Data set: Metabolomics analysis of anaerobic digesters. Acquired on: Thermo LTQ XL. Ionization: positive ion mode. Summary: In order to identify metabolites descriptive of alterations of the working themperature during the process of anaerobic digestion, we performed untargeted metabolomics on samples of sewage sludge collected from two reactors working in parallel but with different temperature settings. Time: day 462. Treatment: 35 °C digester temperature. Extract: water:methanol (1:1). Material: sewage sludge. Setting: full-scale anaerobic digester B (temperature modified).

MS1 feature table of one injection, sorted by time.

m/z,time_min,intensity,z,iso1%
164.948,10.98,2.3e4,-,-
444.130,11.00,1.7e4,-,-
186.999,11.02,1.4e5,-,-
269.006,11.02,7.7e4,-,-
88.075,11.02,7.7e4,-,-
80.948,11.03,1.3e5,-,-
106.996,11.03,3.9e4,-,-
186.976,11.05,3.3e4,-,-
104.990,11.06,3.8e5,-,-
326.066,11.06,4.2e4,-,-
165.016,11.06,3.8e4,-,-
443.627,11.06,3.5e4,-,-
269.008,11.06,3.4e4,-,-
121.974,11.06,2.8e4,-,-
495.086,11.06,2.5e4,-,-
435.010,11.06,1.8e4,-,-
99.359,11.06,1.5e4,-,-
104.961,11.08,7.0e4,-,-
90.976,11.08,1.4e4,-,-
452.149,11.08,1.4e4,-,-
104.976,11.09,5.9e4,-,-
330.060,11.09,1.8e4,-,-
104.968,11.09,1.6e4,-,-
140.001,11.09,1.5e4,-,-
576.086,11.11,6.3e4,-,-
82.945,11.11,3.8e4,-,-
269.013,11.11,3.0e4,-,-
165.113,11.11,2.9e4,-,-
62.981,11.11,2.3e4,-,-
460.621,11.11,2.0e4,-,-
451.649,11.12,3.3e4,-,-
114.091,11.12,1.8e4,-,-
180.987,11.12,1.4e4,-,-
104.976,11.13,6.5e4,-,-
105.007,11.13,5.9e4,-,-
508.990,11.13,2.3e4,-,-
65.012,11.13,1.4e4,-,-
60.044,11.15,2.6e5,-,-
128.953,11.15,3.5e4,-,-
371.080,11.15,2.3e4,-,-
330.059,11.15,2.2e4,-,-
186.978,11.15,1.8e4,-,-
490.963,11.15,1.5e4,-,-
448.978,11.16,3.7e4,-,-
246.951,11.18,4.6e4,-,-
292.959,11.18,3.9e4,-,-
205.056,11.18,1.8e4,-,-
494.083,11.19,1.7e5,-,-
104.998,11.19,6.0e4,-,-
187.011,11.19,2.2e4,-,-
198.185,11.19,1.9e4,-,-
268.979,11.21,2.2e4,-,-
161.092,11.22,2.3e4,-,-
62.060,11.22,1.4e4,-,-
107.966,11.22,1.4e4,-,-
658.090,11.24,3.8e4,-,-
495.087,11.25,2.7e4,-,-
186.958,11.25,2.5e4,-,-
268.976,11.25,2.5e4,-,-
451.150,11.27,4.7e4,-,-
64.023,11.27,2.5e4,-,-
167.017,11.27,1.8e4,-,-
419.277,11.27,1.4e4,-,-
286.108,11.28,1.9e4,-,-
351.008,11.28,1.7e4,-,-
162.951,11.29,6.3e4,-,-
226.988,11.29,5.2e4,-,-
187.004,11.29,3.3e4,-,-
106.971,11.29,2.0e4,-,-
597.172,11.31,4.4e4,-,-
426.987,11.31,3.5e4,-,-
391.097,11.31,2.2e4,-,-
65.012,11.31,1.8e4,-,-
99.360,11.31,1.4e4,-,-
287.117,11.32,1.5e5,-,-
414.077,11.32,2.9e4,-,-
325.072,11.34,4.5e4,-,-
508.990,11.35,2.3e4,-,-
164.948,11.35,1.7e4,-,-
93.809,11.35,1.3e4,-,-
615.183,11.37,4.6e4,-,-
308.087,11.37,4.1e4,-,-
392.095,11.37,3.2e4,-,-
530.981,11.37,3.2e4,-,-
386.073,11.37,2.9e4,-,-
198.185,11.37,2.2e4,-,-
344.984,11.38,9.3e4,-,-
308.088,11.38,5.0e4,-,-
535.084,11.38,2.9e4,-,-
458.636,11.38,2.2e4,-,-
104.105,11.40,3.4e4,-,-
219.017,11.40,2.1e4,-,-
326.066,11.42,4.7e4,-,-
388.037,11.42,1.2e4,-,-
332.081,11.42,1.1e4,-,-
107.967,11.42,9.8e3,-,-
262.981,11.44,8.5e4,-,-
80.948,11.44,8.4e4,-,-
426.989,11.44,2.2e4,-,-
247.129,11.44,2.0e4,-,-
451.616,11.44,1.8e4,-,-
147.076,11.44,1.1e4,-,-
308.103,11.45,5.7e4,-,-
81.988,11.45,3.3e4,-,-
484.123,11.45,2.2e4,-,-
176.102,11.45,2.2e4,-,-
308.083,11.45,1.6e4,-,-
121.974,11.45,1.5e4,-,-
104.990,11.47,1.3e5,-,-
106.996,11.47,2.2e4,-,-
496.080,11.47,1.7e4,-,-
254.983,11.47,1.6e4,-,-
198.085,11.47,1.2e4,-,-
453.082,11.48,2.8e4,-,-
464.127,11.48,2.5e4,-,-
80.948,11.50,9.8e4,-,-
331.081,11.50,7.2e4,-,-
165.113,11.50,5.5e4,-,-
105.007,11.50,2.4e4,-,-
140.068,11.50,2.0e4,-,-
419.277,11.50,1.5e4,-,-
390.099,11.51,2.9e5,-,-
524.623,11.51,3.8e4,-,-
308.253,11.51,1.2e4,-,-
412.081,11.53,3.5e5,-,-
366.975,11.53,1.1e5,-,-
332.074,11.53,5.6e4,-,-
483.622,11.53,4.7e4,-,-
310.099,11.53,4.5e4,-,-
326.067,11.54,7.8e4,-,-
448.978,11.54,5.0e4,-,-
371.080,11.54,4.1e4,-,-
285.975,11.54,2.4e4,-,-
412.582,11.54,2.1e4,-,-
222.152,11.54,1.8e4,-,-
453.633,11.54,1.8e4,-,-
464.625,11.54,1.5e4,-,-
173.787,11.54,1.4e4,-,-
346.051,11.56,9.7e4,-,-
471.613,11.56,2.2e4,-,-
288.118,11.56,2.0e4,-,-
508.990,11.56,1.5e4,-,-
307.939,11.56,1.2e4,-,-
406.072,11.57,5.9e4,-,-
391.102,11.57,4.3e4,-,-
586.182,11.57,2.0e4,-,-
484.620,11.57,1.8e4,-,-
330.067,11.57,1.7e4,-,-
388.036,11.57,1.6e4,-,-
216.063,11.58,3.2e4,-,-
375.250,11.58,1.6e4,-,-
164.106,11.58,1.2e4,-,-
325.073,11.60,9.3e4,-,-
463.626,11.60,5.1e4,-,-
330.062,11.60,2.5e4,-,-
452.635,11.61,6.1e4,-,-
268.097,11.61,3.2e4,-,-
238.045,11.61,2.3e4,-,-
148.061,11.61,2.0e4,-,-
289.113,11.61,1.9e4,-,-
242.962,11.61,1.6e4,-,-
453.082,11.61,1.6e4,-,-
308.087,11.63,5.7e4,-,-
260.928,11.63,2.4e4,-,-
73.707,11.63,1.2e4,-,-
204.967,11.64,3.6e4,-,-
277.061,11.64,1.9e4,-,-
214.083,11.64,1.6e4,-,-
121.974,11.64,1.2e4,-,-
88.075,11.66,1.1e5,-,-
460.623,11.66,2.2e4,-,-
592.061,11.66,1.2e4,-,-
300.946,11.67,5.2e4,-,-
611.172,11.67,1.9e4,-,-
443.628,11.67,1.5e4,-,-
62.981,11.67,1.5e4,-,-
173.787,11.67,1.2e4,-,-
310.092,11.69,2.3e5,-,-
609.175,11.69,7.6e4,-,-
331.081,11.69,5.0e4,-,-
428.054,11.69,4.7e4,-,-
82.026,11.69,4.1e4,-,-
452.636,11.69,3.9e4,-,-
510.057,11.69,2.8e4,-,-
148.060,11.69,2.5e4,-,-
484.123,11.69,2.1e4,-,-
326.957,11.69,1.4e4,-,-
131.162,11.69,1.3e4,-,-
80.993,11.70,1.5e4,-,-
262.925,11.70,1.0e4,-,-
64.017,11.72,4.6e4,-,-
178.925,11.72,1.2e4,-,-
286.120,11.73,4.1e4,-,-
610.178,11.73,2.3e4,-,-
203.972,11.75,2.3e4,-,-
76.075,11.76,3.0e4,-,-
324.061,11.76,1.7e4,-,-
464.952,11.76,1.2e4,-,-
330.061,11.77,1.9e4,-,-
156.042,11.77,1.3e4,-,-
105.110,11.77,1.1e4,-,-
146.094,11.77,1.0e4,-,-
308.112,11.79,2.2e4,-,-
321.046,11.79,1.7e4,-,-
286.099,11.79,1.5e4,-,-
308.110,11.79,1.5e4,-,-
98.919,11.79,1.5e4,-,-
207.159,11.79,1.0e4,-,-
217.061,11.80,9.4e4,-,-
269.097,11.80,1.1e4,-,-
60.044,11.82,3.5e5,-,-
212.106,11.82,2.0e4,-,-
218.943,11.83,8.7e4,-,-
286.970,11.83,3.0e4,-,-
286.105,11.83,2.8e4,-,-
324.061,11.85,1.8e4,-,-
164.106,11.85,1.7e4,-,-
255.017,11.85,1.3e4,-,-
76.075,11.86,3.0e4,-,-
138.938,11.86,3.0e4,-,-
239.043,11.86,2.6e4,-,-
233.035,11.86,1.9e4,-,-
286.127,11.86,1.6e4,-,-
414.078,11.86,1.4e4,-,-
321.046,11.86,1.2e4,-,-
195.079,11.88,1.7e5,-,-
142.938,11.88,1.6e4,-,-
308.080,11.88,1.5e4,-,-
136.940,11.89,2.2e5,-,-
122.964,11.91,7.6e4,-,-
220.941,11.91,1.3e4,-,-
233.113,11.91,1.2e4,-,-
80.948,11.92,8.1e4,-,-
164.106,11.92,1.7e4,-,-
268.097,11.94,4.2e4,1,25
186.992,11.94,2.1e4,-,-
96.921,11.95,4.1e4,-,-
146.093,11.95,1.8e4,-,-
459.138,11.95,1.8e4,-,-
180.987,11.97,5.9e4,-,-
286.129,11.97,1.7e4,-,-
413.085,11.97,1.1e4,-,-
104.976,11.98,2.0e4,-,-
165.109,11.99,5.0e4,1,18
80.948,12.01,6.0e4,-,-
82.026,12.01,3.7e4,-,-
80.993,12.01,1.7e4,-,-
101.070,12.01,1.4e4,-,-
247.128,12.01,1.3e4,-,-
326.066,12.02,7.5e4,-,-
265.111,12.02,2.8e4,-,-
451.154,12.02,2.0e4,-,-
388.036,12.02,1.3e4,-,-
308.089,12.04,7.7e4,-,-
308.103,12.04,5.5e4,-,-
366.054,12.04,3.5e4,-,-
324.076,12.04,2.6e4,-,-
90.091,12.04,1.3e4,-,-
311.095,12.05,2.0e4,-,-
140.068,12.05,1.4e4,-,-
98.919,12.07,1.4e4,-,-
105.042,12.08,1.8e5,-,-
81.988,12.08,5.3e4,-,-
64.017,12.08,3.8e4,-,-
222.005,12.08,3.4e4,-,-
360.958,12.08,2.7e4,-,-
128.953,12.08,1.7e4,-,-
452.148,12.08,1.6e4,-,-
112.895,12.08,1.4e4,-,-
391.284,12.08,1.1e4,-,-
288.117,12.10,3.2e4,-,-
82.945,12.10,2.1e4,-,-
433.004,12.10,1.7e4,-,-
308.077,12.10,1.4e4,-,-
368.051,12.10,1.3e4,-,-
308.106,12.11,3.7e4,-,-
222.152,12.11,1.9e4,-,-
269.099,12.11,1.7e4,-,-
382.949,12.11,8.9e3,-,-
286.107,12.13,4.6e4,-,-
601.189,12.13,2.1e4,-,-
77.071,12.13,1.1e4,-,-
392.097,12.13,9.0e3,-,-
286.120,12.14,5.0e4,-,-
286.106,12.14,4.3e4,-,-
164.106,12.14,3.2e4,-,-
286.254,12.14,1.0e4,-,-
106.996,12.14,9.8e3,-,-
507.327,12.14,8.1e3,-,-
268.097,12.19,3.8e4,-,-
286.097,12.19,1.7e4,-,-
286.131,12.19,1.2e4,-,-
326.067,12.20,8.0e4,-,-
80.948,12.20,5.2e4,-,-
595.197,12.20,4.0e4,-,-
178.924,12.20,1.0e4,-,-
101.071,12.21,1.3e4,-,-
151.096,12.21,1.3e4,-,-
286.107,12.23,5.6e4,-,-
610.178,12.23,1.8e4,-,-
594.204,12.24,6.6e4,-,-
138.938,12.24,1.9e4,-,-
62.981,12.24,1.4e4,-,-
269.099,12.26,1.4e4,-,-
77.071,12.26,1.4e4,-,-
121.974,12.26,1.2e4,-,-
270.094,12.26,1.1e4,-,-
451.149,12.27,5.2e4,-,-
308.090,12.27,4.5e4,-,-
59.061,12.27,1.3e4,-,-
596.201,12.27,8.6e3,-,-
331.081,12.29,1.9e4,-,-
382.028,12.29,1.7e4,-,-
176.139,12.29,1.0e4,-,-
104.995,12.30,1.6e4,-,-
308.112,12.30,1.5e4,-,-
359.265,12.32,1.5e4,-,-
308.079,12.33,1.8e4,-,-
164.117,12.33,1.2e4,-,-
104.996,12.33,8.7e3,-,-
288.117,12.35,2.6e4,-,-
128.953,12.35,1.0e4,-,-
347.055,12.35,8.1e3,-,-
450.648,12.36,1.1e5,-,-
593.703,12.36,3.2e4,-,-
324.061,12.36,1.9e4,-,-
308.083,12.36,1.7e4,-,-
286.098,12.36,1.6e4,-,-
199.180,12.36,1.5e4,-,-
287.121,12.36,1.4e4,-,-
308.113,12.36,1.2e4,-,-
331.077,12.36,1.2e4,-,-
452.149,12.36,1.1e4,-,-
142.938,12.36,1.0e4,-,-
325.073,12.38,1.1e5,-,-
122.964,12.38,3.2e4,-,-
593.201,12.39,3.0e5,-,-
165.109,12.39,9.0e4,1,8
164.106,12.39,3.4e4,-,-
345.170,12.39,2.7e4,-,-
286.127,12.39,2.0e4,-,-
138.938,12.39,1.9e4,-,-
308.108,12.39,1.5e4,-,-
266.157,12.39,1.2e4,-,-
697.523,12.39,8.6e3,-,-
65.019,12.41,5.5e4,-,-
96.921,12.41,3.9e4,-,-
99.091,12.41,1.1e4,-,-
307.939,12.41,8.9e3,-,-
80.948,12.42,2.8e4,-,-
346.163,12.42,2.0e4,-,-
601.689,12.42,1.6e4,-,-
458.635,12.44,4.3e4,1,37
324.079,12.44,1.2e4,-,-
308.252,12.44,1.1e4,-,-
386.073,12.45,3.4e4,-,-
170.128,12.45,2.6e4,-,-
194.808,12.45,1.2e4,-,-
66.150,12.46,1.5e4,-,-
269.101,12.46,1.3e4,-,-
384.025,12.46,9.3e3,-,-
173.078,12.46,8.8e3,-,-
165.109,12.49,1.0e5,-,-
268.098,12.49,3.5e4,-,-
451.647,12.49,3.0e4,-,-
382.029,12.49,2.0e4,-,-
346.163,12.49,1.9e4,-,-
289.113,12.49,1.7e4,-,-
220.941,12.49,9.1e3,-,-
106.996,12.49,8.8e3,-,-
205.081,12.51,1.8e4,-,-
235.092,12.51,8.9e3,-,-
217.105,12.51,8.6e3,-,-
88.075,12.54,1.5e5,-,-
344.167,12.55,2.8e5,-,-
286.120,12.55,5.4e4,-,-
308.104,12.55,4.1e4,-,-
324.062,12.55,1.6e4,-,-
80.948,12.57,3.1e4,-,-
286.128,12.57,2.4e4,-,-
164.116,12.57,2.1e4,-,-
286.099,12.57,2.0e4,-,-
101.070,12.57,1.8e4,-,-
82.945,12.57,1.3e4,-,-
199.180,12.57,9.6e3,-,-
166.114,12.57,8.7e3,-,-
286.107,12.60,4.5e4,-,-
308.103,12.60,4.1e4,-,-
164.106,12.60,4.1e4,-,-
286.123,12.60,3.8e4,-,-
324.076,12.60,1.7e4,-,-
124.087,12.61,1.2e4,-,-
450.218,12.61,1.2e4,-,-
181.028,12.63,4.9e4,-,-
140.001,12.63,4.3e4,-,-
320.094,12.63,1.5e4,-,-
331.081,12.63,1.0e4,-,-
98.918,12.64,1.1e4,-,-
130.159,12.66,3.1e5,-,-
286.107,12.66,4.7e4,-,-
